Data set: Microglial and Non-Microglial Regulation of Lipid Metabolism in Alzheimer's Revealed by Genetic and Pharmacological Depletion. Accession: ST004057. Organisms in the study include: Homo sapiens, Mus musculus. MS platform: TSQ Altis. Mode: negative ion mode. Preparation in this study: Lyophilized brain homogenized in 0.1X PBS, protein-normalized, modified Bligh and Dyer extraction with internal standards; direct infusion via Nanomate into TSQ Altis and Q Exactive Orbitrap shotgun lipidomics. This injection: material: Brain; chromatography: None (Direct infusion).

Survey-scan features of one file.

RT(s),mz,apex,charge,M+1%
47,961.4,4.1e4,-,-
47,993.3,3.9e4,1,87
47,621.9,3.8e4,-,-
48,629.3,7.5e4,-,-
48,800.4,5.6e4,-,-
48,929.4,5.0e4,-,-
48,939.4,4.8e4,-,-
48,696.8,4.7e4,-,-
48,949.3,4.2e4,-,-
48,627.4,4.1e4,-,-
49,694.4,1.1e5,-,-
49,777.9,1.0e5,-,-
49,618.8,6.9e4,-,-
49,741.8,6.1e4,-,-
49,615.4,5.3e4,-,-
49,959.5,4.8e4,-,-
49,956.1,4.0e4,-,-
50,634.6,4.9e4,-,-
50,948.2,4.3e4,-,-
50,608.1,4.1e4,-,-
50,935.4,3.8e4,-,-
50,998.1,3.1e4,-,-
51,729.5,1.2e5,-,-
51,636.6,6.9e4,-,-
51,663.9,6.7e4,-,-
51,682.0,6.4e4,-,-
51,783.0,5.9e4,-,-
51,643.9,5.2e4,-,-
51,804.1,5.1e4,-,-
51,654.5,4.9e4,-,-
51,954.5,4.6e4,-,-
51,996.2,4.5e4,-,-
51,855.0,6.7e4,1,68
51,974.6,6.6e4,-,-
51,668.9,6.2e4,-,-
51,851.7,5.4e4,-,-
51,984.8,4.5e4,-,-
51,977.9,4.0e4,-,-
51,937.1,3.1e4,-,-
52,627.8,6.8e4,-,-
